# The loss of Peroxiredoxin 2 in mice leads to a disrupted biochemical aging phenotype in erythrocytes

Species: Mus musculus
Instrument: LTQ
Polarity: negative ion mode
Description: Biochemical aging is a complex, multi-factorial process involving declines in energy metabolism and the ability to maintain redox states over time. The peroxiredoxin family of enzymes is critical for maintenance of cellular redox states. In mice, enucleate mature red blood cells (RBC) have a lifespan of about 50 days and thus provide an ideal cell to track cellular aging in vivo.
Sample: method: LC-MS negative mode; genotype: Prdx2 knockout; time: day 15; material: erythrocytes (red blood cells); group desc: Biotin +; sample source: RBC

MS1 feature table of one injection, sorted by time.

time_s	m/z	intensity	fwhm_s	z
373	795.2	2.0e3	2	-
373	885.9	1.1e4	6	-
373	382.6	4.7e3	4	-
373	805.5	4.1e3	7	1
373	857.9	4.0e3	3	-
373	357.1	3.7e3	4	-
373	275.1	3.4e3	5	-
373	775.6	3.3e3	5	-
373	688.4	3.2e3	4	-
373	371.5	2.3e3	4	-
374	863.3	4.3e3	2	-
374	878.7	3.9e3	7	-
374	342.5	3.0e3	4	-
374	844.2	2.9e3	7	-
374	810.7	2.6e3	5	-
374	708.1	2.4e3	2	-
374	657.8	1.7e3	3	-
374	508.3	1.7e3	4	-
374	848.2	9.3e3	7	-
374	836.4	6.9e3	6	1
374	399.6	5.9e3	3	-
374	482.4	2.8e3	2	-
374	437.5	2.8e3	5	-
374	323.4	2.6e3	4	-
374	824.5	2.3e3	5	-
374	692.7	2.3e3	4	-
374	711.1	2.2e3	3	-
374	891.6	1.9e3	4	-
374	871.2	1.1e4	6	1
374	869.9	1.1e4	4	-
374	386.1	3.0e3	5	-
374	695.3	2.9e3	3	-
374	611.6	2.9e3	3	-
374	413.6	2.7e3	3	-
374	451.5	2.4e3	2	-
374	825.4	2.3e3	2	-
374	673.6	2.2e3	4	-
374	290.4	2.1e3	3	-
374	457.3	1.8e3	3	-
374	812.7	1.3e3	4	-
375	521.6	6.8e3	4	1
375	285.3	6.4e3	14	-
375	329.0	6.2e3	3	-
375	162.2	5.9e3	9	-
375	507.5	5.2e3	9	-
375	324.4	3.7e3	4	-
375	340.8	3.1e3	4	-
375	903.7	2.8e3	4	-
375	370.5	2.7e3	6	-
375	509.4	2.2e3	4	-
375	549.3	2.1e3	4	-
375	350.5	1.8e3	7	-
375	894.1	1.8e3	4	-
375	738.8	1.7e3	4	-
375	751.4	1.5e3	3	-
375	500.3	1.3e3	4	-
375	554.5	1.2e4	5	1
375	868.0	7.8e3	3	-
375	398.8	5.0e3	3	-
375	439.3	5.0e3	5	-
375	441.3	4.6e3	5	-
375	653.5	4.0e3	4	1
375	396.7	3.8e3	2	-
375	778.6	3.4e3	6	-
375	593.7	3.3e3	10	-
375	882.1	2.8e3	3	-
375	442.3	2.7e3	9	-
375	707.0	2.3e3	4	-
375	449.5	2.3e3	8	-
375	900.6	2.0e3	2	-
375	669.4	1.4e3	4	-
376	870.2	1.2e4	6	-
376	722.6	7.6e3	8	1
376	666.5	5.1e3	3	-
376	461.6	4.3e3	6	-
376	732.6	4.0e3	3	-
376	207.2	3.9e3	18	-
376	397.6	3.4e3	3	-
376	505.0	3.2e3	5	-
376	681.7	3.2e3	2	1
376	704.6	3.2e3	11	-
376	463.0	3.0e3	4	-
376	679.0	2.9e3	5	-
376	375.3	2.9e3	4	-
376	381.0	2.8e3	3	-
376	767.5	2.5e3	2	-
376	826.7	2.3e3	3	-
376	390.1	2.0e3	3	-
376	453.6	1.9e3	3	-
376	658.6	1.9e3	3	-
376	493.5	1.8e3	4	-
376	597.4	1.8e3	4	-
376	329.5	4.6e3	7	-
376	849.1	4.2e3	13	-
376	380.3	3.3e3	2	-
376	349.4	3.0e3	3	-
376	772.8	2.6e3	2	-
376	280.6	2.6e3	4	-
376	694.2	2.5e3	3	-
376	679.8	2.4e3	8	-
376	844.5	2.2e3	4	-
376	695.7	1.7e3	3	-
376	438.3	1.5e3	3	-
377	425.3	1.1e4	3	1
377	584.4	4.2e3	3	-
377	192.2	3.9e3	4	-
377	583.5	3.1e3	3	-
377	412.5	3.1e3	4	-
377	372.2	3.0e3	2	-
377	878.5	1.8e3	2	-
377	466.7	1.7e3	2	-
377	670.5	1.5e3	4	-
377	492.0	2.7e3	3	-
377	464.0	2.6e3	2	-
377	236.3	2.3e3	2	-
377	388.4	9.3e2	3	-
378	250.6	8.4e3	2	-
378	312.4	4.4e3	15	-
378	258.4	2.0e3	7	-
378	323.3	1.4e3	6	-
378	546.9	9.6e2	4	-
379	474.8	2.3e3	2	-
379	575.6	1.6e3	5	-
379	451.5	1.5e3	5	-
379	432.3	1.2e3	3	-
379	288.2	1.0e3	2	-
379	334.6	7.0e3	6	-
379	363.9	4.0e3	2	-
379	384.5	1.8e3	4	-
379	377.4	1.6e3	3	-
379	386.6	1.6e3	5	-
379	524.9	1.2e3	3	-
379	424.2	1.2e3	3	-
379	444.9	1.1e3	10	-
379	361.4	1.1e3	5	-
379	629.4	1.0e3	3	-
379	458.3	1.0e3	3	-
380	249.2	7.1e3	6	-
380	147.1	6.5e3	17	-
380	376.8	3.6e3	6	-
380	265.1	2.6e3	1	-
380	448.7	1.9e3	4	-
380	502.3	1.9e3	6	-
380	419.1	1.6e3	4	-
380	449.8	1.6e3	4	-
380	451.9	1.5e3	3	-
380	576.5	1.1e3	2	-
380	627.7	9.6e2	3	-
380	516.5	9.5e2	2	-
380	356.7	4.8e3	3	-
380	332.7	3.4e3	5	-
380	400.9	3.0e3	7	-
380	272.3	2.8e3	4	-
380	401.8	2.4e3	1	1
380	482.6	2.3e3	8	-
380	535.8	1.9e3	3	-
380	354.4	1.8e3	6	-
380	342.4	1.6e3	4	-
380	491.1	1.6e3	6	-
380	500.8	1.5e3	2	-
380	435.7	1.5e3	2	-
380	497.6	1.4e3	4	-
380	492.6	1.4e3	5	-
380	453.6	1.2e3	3	-
380	389.0	1.1e3	3	-
380	394.8	1.1e3	4	-
380	542.9	1.1e3	4	-
380	289.1	1.1e3	4	-
380	588.4	1.0e3	3	-
380	818.3	9.3e2	2	-
381	244.8	2.9e3	5	-
381	235.2	2.7e3	5	-
381	226.1	2.6e3	5	-
381	426.7	2.4e3	3	-
381	373.7	2.3e3	8	-
381	425.7	1.6e3	2	-
381	570.8	1.6e3	3	-
381	354.0	1.3e3	4	-
381	517.0	1.2e3	4	-
381	440.6	3.6e3	6	-
381	367.0	2.6e3	4	-
381	507.0	2.4e3	5	-
381	344.8	2.4e3	2	-
381	462.5	2.1e3	3	-
381	427.4	1.9e3	3	-
381	643.7	1.4e3	3	-
381	623.5	1.4e3	3	-
381	457.9	1.3e3	4	-
381	544.6	9.8e2	4	-
381	565.4	9.4e2	3	-
381	320.5	8.3e3	12	-
381	233.1	5.0e3	8	-
381	208.2	3.7e3	8	-
381	416.1	2.6e3	3	-
381	432.9	2.3e3	4	-
381	110.3	2.1e3	6	-
381	810.3	1.8e3	3	-
381	490.5	1.7e3	5	-
381	323.9	1.6e3	3	-
381	240.1	1.4e3	5	-
381	590.3	1.2e3	3	-
381	360.0	1.2e3	1	-
381	341.1	1.2e3	3	-
381	622.5	1.2e3	3	-
381	368.8	1.2e3	4	-
381	874.7	1.1e3	3	-
381	383.4	1.1e3	3	-
381	350.5	1.0e3	4	-
382	257.3	4.6e3	9	-
382	484.5	2.9e3	2	-
382	515.5	2.2e3	2	-
382	531.4	2.2e3	2	-
382	657.2	2.1e3	3	-
382	572.5	1.8e3	4	1
382	500.3	1.6e3	2	-
382	754.5	1.5e3	3	-
382	420.3	1.4e3	2	-
382	336.9	1.4e3	8	-
382	446.0	1.4e3	3	-
382	736.6	1.2e3	5	-
382	304.5	1.2e3	2	-
382	617.7	1.1e3	3	-
382	422.5	1.1e3	3	-
382	362.0	1.1e3	2	-
382	591.5	1.1e3	3	-
382	378.3	3.7e3	6	-
382	204.3	2.8e3	13	-
382	501.7	2.0e3	4	-
382	485.0	1.7e3	3	-
382	366.5	1.6e3	3	-
382	392.8	1.2e3	5	-
382	632.7	9.3e2	2	-
383	251.3	6.3e3	5	-
383	226.6	4.6e3	3	-
383	378.8	3.4e3	9	-
383	524.3	3.2e3	5	1
383	387.7	2.7e3	2	-
383	218.3	2.6e3	3	-
383	307.3	2.5e3	2	1
383	342.7	1.9e3	3	-
383	532.3	1.7e3	8	-
383	349.4	1.5e3	3	-
383	410.6	1.4e3	2	-
383	457.3	1.3e3	2	-
383	452.7	1.3e3	6	-
383	828.5	1.2e3	3	-
383	586.8	1.2e3	4	1
383	542.5	1.1e3	3	-
383	634.7	1.1e3	4	-
383	568.2	1.1e3	3	-
383	412.6	1.0e3	2	-
383	838.8	9.8e2	3	-
383	618.6	9.2e2	3	-
383	364.2	1.2e4	16	-
383	189.3	1.1e4	7	-
383	300.2	9.2e3	5	-
383	146.1	8.9e3	35	-
383	191.3	8.8e3	5	-
383	286.5	6.6e3	8	-
383	232.1	6.0e3	11	-
383	274.7	5.7e3	8	-
383	258.4	5.2e3	5	-
383	273.1	4.4e3	6	-
383	287.4	3.7e3	5	-
383	356.8	3.1e3	8	-
383	468.4	2.3e3	5	-
383	443.4	2.3e3	2	-
383	400.5	2.0e3	4	-
383	234.1	1.7e3	9	-
383	238.2	1.6e3	12	-
383	335.7	1.6e3	5	-
383	413.3	1.5e3	2	-
383	288.6	1.5e3	3	-
383	386.9	1.4e3	4	-
383	289.5	1.4e3	4	-
383	421.6	1.3e3	5	-
383	602.3	1.2e3	4	1
383	817.1	9.8e2	3	-
383	228.4	1.1e4	2	-
383	195.0	8.3e3	8	-
383	244.3	4.0e3	6	-
383	426.9	2.8e3	3	-
383	399.2	2.6e3	2	-
383	407.8	2.3e3	9	-
383	266.3	2.3e3	10	-
383	338.4	2.0e3	2	-
383	370.1	1.9e3	4	-
383	480.4	1.7e3	5	-
383	388.6	1.3e3	4	-
383	394.5	1.2e3	9	-
383	669.9	1.2e3	4	-
383	571.3	1.1e3	4	-
383	454.6	1.1e3	5	-
383	540.4	1.0e3	3	-
383	340.2	1.0e3	2	-
383	403.6	1.0e3	6	-
383	483.2	9.7e2	5	-
383	523.2	9.1e2	3	-
384	156.2	3.0e3	4	-
384	226.1	2.8e3	2	-
384	292.6	2.5e3	5	-
384	442.5	1.7e3	7	-
384	474.7	1.4e3	3	-
384	518.2	1.3e3	1	-
384	417.0	1.3e3	3	-
384	414.8	1.2e3	6	-
384	502.8	1.2e3	2	-
384	404.4	9.7e2	4	-
384	473.3	9.5e2	7	-
384	567.0	9.5e2	2	-
384	379.2	4.6e3	3	-
384	417.4	3.8e3	6	-
384	302.4	3.2e3	11	-
384	468.7	3.1e3	1	-
384	216.3	2.8e3	4	-
384	365.3	2.7e3	5	-
384	142.2	2.3e3	22	-
384	367.4	2.3e3	4	-
384	428.8	1.2e3	3	-
384	541.6	1.2e3	2	-
384	620.2	1.2e3	5	-
384	419.6	1.2e3	5	-
384	383.0	1.1e3	2	-
384	560.4	1.1e3	6	-
384	611.0	1.0e3	3	-
384	447.9	1.0e3	3	-
384	676.3	1.0e3	6	-
385	134.3	1.2e4	12	-
385	301.2	4.6e3	6	-
385	240.4	2.2e3	3	-
385	174.3	2.1e3	7	-
385	404.9	2.0e3	4	-
385	569.6	1.5e3	3	-
385	326.5	1.3e3	2	-
385	600.4	1.2e3	2	-
385	643.8	1.0e3	2	-
385	307.0	1.0e3	2	-
385	407.0	9.8e2	3	-
385	369.0	9.7e2	3	-
385	275.1	5.3e3	5	-
385	268.7	2.4e3	3	-
385	264.3	2.0e3	5	-
385	467.8	1.4e3	3	-
385	564.5	1.2e3	3	-
385	597.8	1.1e3	3	-
385	461.5	1.1e3	1	-
386	372.7	2.4e3	12	-
386	451.9	1.1e3	4	-
386	412.6	1.1e3	3	-
386	377.3	1.0e3	4	-
386	437.7	9.2e2	4	-
386	396.2	2.2e3	4	-
386	310.4	2.2e3	3	-
386	280.4	2.2e3	4	-
386	362.2	1.6e3	6	-
386	512.0	1.5e3	5	-
386	343.2	1.5e3	2	-
386	418.2	1.1e3	3	-
386	558.1	1.1e3	4	-
386	120.3	5.5e3	17	-
386	363.3	4.3e3	9	-
386	338.2	4.0e3	3	-
386	311.5	1.7e3	4	-
386	275.8	1.6e3	5	-
386	572.5	1.4e3	6	-
386	641.4	1.4e3	3	-
386	442.7	1.3e3	3	-
386	517.3	1.1e3	3	-
386	474.1	1.0e3	3	-
386	594.4	9.6e2	6	-
386	635.3	9.1e2	4	-
387	273.4	1.5e3	3	-
387	637.2	1.2e3	3	-
387	582.7	1.2e3	3	-
387	527.7	1.1e3	7	-
387	461.3	9.9e2	3	-
387	586.6	1.4e3	4	-
387	497.8	1.3e3	6	-
387	398.6	9.5e2	3	-
388	324.9	1.6e3	5	-
388	420.4	1.4e3	3	-
388	392.4	1.3e3	5	-
388	397.6	1.1e3	4	-
388	506.6	1.0e3	2	-
388	457.7	1.0e3	2	-
388	374.4	1.0e3	4	-
388	382.3	9.5e2	3	-
388	174.5	1.8e3	3	-
388	384.9	1.1e3	6	-
388	475.8	1.1e3	4	-
388	360.3	1.0e3	3	-
389	250.4	3.6e3	8	-
389	246.9	2.6e3	11	-
389	475.2	1.2e3	5	-
389	592.6	1.1e3	4	-
389	291.1	1.1e3	3	-
389	486.9	1.1e3	6	-
389	354.9	1.1e3	2	-
389	483.9	9.1e2	4	-
389	373.2	1.2e3	6	-
